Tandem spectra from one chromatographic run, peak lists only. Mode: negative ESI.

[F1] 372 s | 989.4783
strong (>30%): 494.201
medium (5-30%): 253.041 476.189 731.203 793.264 930.031 958.405 142.043 195.051 289.032 341.093 387.079 392.205 414.128 418.078 466.193 494.817 498.468 524.016 528.062 597.220 647.279 647.958 713.107 746.179 756.317 758.285 763.631

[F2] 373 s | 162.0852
strong (>30%): 72.011 80.058 85.033

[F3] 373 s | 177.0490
strong (>30%): 59.015 71.017 115.003 41.007 41.998 61.035 69.033 87.020 89.025
medium (5-30%): 44.998 56.999 59.998 67.040 72.994 74.977 76.970 80.913 90.967 98.949 100.957

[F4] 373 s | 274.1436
strong (>30%): 100.075 87.013 168.135 59.013 71.013 81.952 83.016 101.016 130.083 144.064 146.081 212.098 238.103 256.118
medium (5-30%): 57.034 78.960 85.036 86.038 106.039 111.012 113.029 116.928 118.060 122.077 126.001 128.068 151.116 156.072

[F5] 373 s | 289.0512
strong (>30%): 192.052 124.007 221.032 204.007 121.016 80.965 161.003 246.029 149.045
medium (5-30%): 164.058 166.075 150.029 79.958 122.034 178.027 94.007 138.040 203.023 151.015
weak (<5%): 147.030 272.010 176.015 41.999 106.980 123.031 219.018 133.989 61.989

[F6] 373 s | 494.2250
strong (>30%): 87.008 244.082 100.040 104.033 174.078 389.150
medium (5-30%): 144.069 406.216 172.099 269.116 476.180 150.060 257.115 130.053 142.050 126.058 132.065 268.121 313.139 374.199 111.019 112.040 133.052 168.077 200.098 407.162
weak (<5%): 59.013 101.025

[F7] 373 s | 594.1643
strong (>30%): 174.087 172.098 244.082 248.081 268.119 421.147 87.012 96.958 100.043 104.030 126.053 130.038 154.054 200.088 214.037 225.093 253.041 257.124 269.090 289.020 302.080 313.134 345.170 374.212 389.175 406.221 434.166 479.178

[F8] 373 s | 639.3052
strong (>30%): 268.008 214.047 228.091 594.119 215.045 253.039 272.142 289.020 296.053 297.125 519.081 553.018 595.216
medium (5-30%): 124.004 142.045 173.013 186.081 205.088 217.037 223.036 248.114 254.046 475.172 477.220 482.314 496.998 509.111 512.057

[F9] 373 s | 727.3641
strong (>30%): 549.251 639.259
medium (5-30%): 371.160 505.227 683.298 725.018 72.007 275.020 289.032 297.106 327.126 385.094 519.237 548.928 640.269 697.295 254.113 258.134 263.055 264.305 433.191 504.022 511.171 512.086 521.196 525.965 535.206 544.174

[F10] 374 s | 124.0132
strong (>30%): 61.989 79.961
medium (5-30%): 62.919 64.026 64.967

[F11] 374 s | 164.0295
strong (>30%): 66.010 42.000
medium (5-30%): 121.015 94.009 78.009 86.059 93.020 95.012 100.038 103.056

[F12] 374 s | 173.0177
strong (>30%): 136.940 154.949 76.966 78.962 59.018 68.998 73.026 131.085
medium (5-30%): 56.019 57.975 85.060 111.041 137.168

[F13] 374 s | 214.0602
strong (>30%): 78.959
medium (5-30%): 140.011 152.996

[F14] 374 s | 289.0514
strong (>30%): 124.006 192.052 221.034 80.965 121.015 204.005 161.000 164.020 246.029
medium (5-30%): 149.045 178.031 79.956 150.028 151.019 203.023 166.069 94.005 138.044 106.980 272.008 122.037 176.008 219.014
weak (<5%): 41.998 66.009 123.067 133.992 147.030

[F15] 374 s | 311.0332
strong (>30%): 268.013 204.009
medium (5-30%): 124.009 192.054 221.028 59.017 161.007 164.024 170.991 186.037 200.010 225.996 66.009 75.010 79.958 80.966 121.018 122.034 136.027 173.002 176.019 178.034 246.038 83.052 93.019 103.036 106.004 113.018

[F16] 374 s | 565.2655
strong (>30%): 175.071 289.032 389.158
medium (5-30%): 131.043 87.010 145.057 214.051 227.071 244.082 44.998 61.989 186.079 201.055 224.095 245.075 345.170
weak (<5%): 88.041 98.023 124.007 133.054 157.052 161.043 168.033 174.078 179.033 183.038 195.049 215.058

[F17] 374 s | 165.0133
strong (>30%): 42.001 77.039 59.015 122.003 75.010 149.012
medium (5-30%): 45.001 71.013 72.993 79.029 121.030 123.048 147.036

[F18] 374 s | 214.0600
strong (>30%): 78.959
medium (5-30%): 140.011
weak (<5%): 152.992

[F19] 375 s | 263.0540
strong (>30%): 71.014 87.012 201.037 59.017 68.999 85.032 99.009 122.037 73.032 80.965 86.007 100.041 113.012 124.004 144.074 165.060 203.019 222.965
medium (5-30%): 57.037 75.007 83.015 89.034 95.016 102.067 115.008 139.006 141.028 160.040

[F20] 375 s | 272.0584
strong (>30%): 80.967 124.009 136.007 138.024 149.048 228.057 61.992 78.958 79.964 107.020 108.045 112.069 130.081 192.032 210.112 212.074 41.997 83.012 87.012 93.040 98.064 110.007 113.075 121.036 122.057 127.033 139.044 150.033

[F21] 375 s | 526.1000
strong (>30%): 184.072 311.021 268.010 268.991 289.030 526.097
medium (5-30%): 214.051 164.022 183.843 276.111 406.004 466.166 508.195 83.053 85.999 113.072 134.062 156.021 236.018 306.084 311.180 323.003 333.106 341.104 346.121 357.144 362.149 362.713

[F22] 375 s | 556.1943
strong (>30%): 214.049
weak (<5%): 140.011

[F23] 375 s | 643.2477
strong (>30%): 214.049
weak (<5%): 563.261 140.012 519.225

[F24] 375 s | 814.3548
strong (>30%): 643.231 657.275 755.262
medium (5-30%): 156.034 328.097 362.141 472.129 485.186 563.261 574.230 610.251 752.295 771.114 811.776 112.048 301.170 473.064 479.098 495.342 519.279 526.123 529.319 551.160 558.970 570.397 608.125 609.838 621.054

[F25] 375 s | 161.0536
strong (>30%): 60.994 101.059 59.021 71.016 73.031 55.022 85.032
medium (5-30%): 44.998 51.029 57.034 67.020 79.024 83.013 89.021 97.027 99.046 111.007

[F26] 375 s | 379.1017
strong (>30%): 59.015 71.012 73.026 89.026 101.028 221.067 41.996 85.032 97.035 113.027 114.056 119.032 125.023 131.026 151.041 161.045 179.060 205.064 214.057 215.039 263.066 335.099 336.190 341.114 40.021 44.999 225.064 229.060

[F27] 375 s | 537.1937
strong (>30%): 195.047
weak (<5%): 529.147 87.010 214.049 75.011 113.023 119.030 159.032 176.058 179.062 187.106 193.039 194.904 204.055 220.082 221.078 457.147

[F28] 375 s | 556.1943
strong (>30%): 214.047
weak (<5%): 140.007

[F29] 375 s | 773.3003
strong (>30%): 214.047
weak (<5%): 78.962 140.014 152.992

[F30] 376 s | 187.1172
strong (>30%): 41.998 58.036 59.016 81.033 90.009 97.066 99.044 124.998 126.997

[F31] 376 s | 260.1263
strong (>30%): 71.014 101.022 112.039 116.077 42.005 58.027 69.036 86.057 99.014 144.086 154.091 59.015 83.013 88.040 110.038 114.088 115.088 126.060 127.038 129.055 132.062 135.840 146.083 170.120 172.168 198.107 216.036 226.828

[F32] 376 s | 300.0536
strong (>30%): 124.009
medium (5-30%): 72.993
weak (<5%): 79.958 80.969 96.959 113.027 127.049 136.007 140.076 166.024 78.957 82.053 101.026 137.993 154.023 156.014 224.017 60.017 70.028 75.008 93.036 104.041 106.046 108.994 115.031 118.045 172.070 173.006

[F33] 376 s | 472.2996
strong (>30%): 437.243 214.053
medium (5-30%): 145.106 78.961 113.032 114.017 131.047 216.096 244.133 367.264 392.142 393.236 428.167 454.261 73.030 80.917 110.988 120.034 124.011 130.009 130.163 260.080 278.229 279.118 294.040 297.007 297.140 322.070

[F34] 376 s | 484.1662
strong (>30%): 214.049
medium (5-30%): 140.009 466.291 61.988 141.018 142.022 304.062 437.240
weak (<5%): 78.963 143.033 152.999 169.027 303.070 376.107 378.058 422.140 79.958 321.994 324.116 326.092 337.044 342.122 348.232 349.176 352.121 355.213 358.149 362.973

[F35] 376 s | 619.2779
strong (>30%): 572.084
medium (5-30%): 380.017 144.060 304.986 346.043 407.991 529.170 559.226
weak (<5%): 100.044 100.985 124.040 142.050 181.059 245.082 275.034 276.993 277.159 328.054 331.108 367.103 471.220 481.201 499.172 507.024 556.375 572.336 575.244 576.667

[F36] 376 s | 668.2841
strong (>30%): 214.055 396.117
medium (5-30%): 175.028 227.099 447.158 326.189 380.009 619.199 103.038 113.029 131.035 157.025 183.061 200.050 268.041 307.076 337.124 559.163 582.236 666.153 429.150 438.122 463.246 468.703 469.141 489.141 498.058 512.195

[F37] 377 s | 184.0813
strong (>30%): 57.039 101.026 61.988 76.968 82.029 84.936 95.980 98.059 99.929 103.038 112.043 129.013 140.067

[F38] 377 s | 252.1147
strong (>30%): 79.958 189.987 80.964 106.977 94.981 144.118
medium (5-30%): 57.035 61.987 74.987 76.874 76.983 87.013 92.056 93.038 94.027 104.054 108.081 120.023 124.004 131.095 139.984 155.015 161.971 168.035 177.937 179.984 186.133 188.134

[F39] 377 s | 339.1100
strong (>30%): 85.027 59.015 71.014 158.995 61.987 87.010 96.962
medium (5-30%): 72.989 78.962 79.956 80.919 83.052 86.024 101.030 111.010 113.027 115.014 118.030 124.036 125.024 143.028 150.083 151.048 156.071 177.005 180.983 192.994 201.041

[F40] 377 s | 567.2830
strong (>30%): 267.103 166.098 453.207
medium (5-30%): 242.112 223.124 227.113

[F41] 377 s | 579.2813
strong (>30%): 572.080 189.090
medium (5-30%): 145.067 87.007 389.150 304.986 408.008 124.012 144.069 244.082 346.043 519.187
weak (<5%): 126.894 145.174 174.043 203.111 215.114 237.005 272.961 313.112 375.127 407.168 518.178 535.229 96.965 100.044 101.073 379.166

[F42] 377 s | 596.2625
strong (>30%): 363.134 433.148 190.073
medium (5-30%): 189.090 253.111 116.031 136.038 145.054 214.051 254.071 359.043 363.305 389.147 405.022 415.012 552.243 578.231 365.741 397.122 407.114 411.114 415.445 426.029 434.160 438.166 446.175 448.115 463.222

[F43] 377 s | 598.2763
strong (>30%): 146.047 554.219
medium (5-30%): 596.393 128.035 174.044 214.053 256.055 363.128 365.140 580.047 596.228 101.021 102.054 137.050 142.062 144.812 145.064 183.070 190.071 196.018 201.091 253.044 272.193 274.100 276.156 280.086 294.028 322.017

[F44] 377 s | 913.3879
strong (>30%): 598.241 323.029 554.206 571.156 598.364 102.054 146.051 175.030 252.092 322.017 349.037 399.217 442.300 459.325 509.263 537.133 558.691 580.172 589.228 623.252 662.029 668.996 698.016 730.205 732.991 754.402 765.396 768.330

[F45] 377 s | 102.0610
strong (>30%): 42.000 102.061

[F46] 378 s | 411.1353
strong (>30%): 87.010 59.017 71.012 80.966 85.028 113.027 116.030 129.021 146.052 191.056 321.082 86.027 96.956 115.008 124.006 142.043 169.031 192.017 209.031 220.076 231.054 323.092 349.147
medium (5-30%): 221.063 229.121 230.030 235.049 237.046

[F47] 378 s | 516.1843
strong (>30%): 174.041
medium (5-30%): 146.047 114.017
weak (<5%): 88.040 101.026 130.049 131.075 156.030 59.015 61.991 102.058 115.006 128.033 173.006 233.015 307.056 369.003 418.046 472.141 70.031 97.025 98.958 286.077 313.019 319.050 321.059 324.052 333.164

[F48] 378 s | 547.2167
strong (>30%): 511.167 75.010 113.024
medium (5-30%): 529.183 129.056 155.047 161.046 342.130 367.102 446.088 174.039 205.026 298.109 467.192 71.012 94.983 124.010 142.058 146.052 159.030 179.054 243.023 280.098 363.123 411.156 503.220 545.526

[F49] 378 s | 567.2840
strong (>30%): 267.107 547.184 453.204 130.062 242.114 166.097
medium (5-30%): 223.118 549.241 299.139

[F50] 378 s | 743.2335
strong (>30%): 594.034 594.263 699.159 124.007 214.053 322.100 343.142 359.040 361.040 401.091 528.058 574.044 740.853 96.963 126.053 146.042 169.051 173.006 178.130 181.083 222.992 506.033 531.030 535.024 550.121 556.123 557.157 560.013

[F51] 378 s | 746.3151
strong (>30%): 743.188
medium (5-30%): 552.189 146.044 293.175 743.349 119.035 220.093 404.122 686.229
weak (<5%): 59.015 85.033 100.041 135.037 193.048 193.150 200.050 214.053 217.082 224.101 238.045 560.020 561.005 563.144 584.132 590.101 597.319 598.209 604.170

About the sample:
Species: Haliotis discus hannai
Acquired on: ABI Sciex 5600 TripleTOF
Acclimation: 30 °C for 62 days
Material: hepatopancreas
Treatment: 31 °C acute heat for 3 hours
Method: negative ion mode, HILIC
Run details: heat exposure: group H exposure to 31°C for 3hours; chromatography: HILIC; Acquity UPLC BEH Amide (100 x 2.1mm, 1.7µm)
Dataset: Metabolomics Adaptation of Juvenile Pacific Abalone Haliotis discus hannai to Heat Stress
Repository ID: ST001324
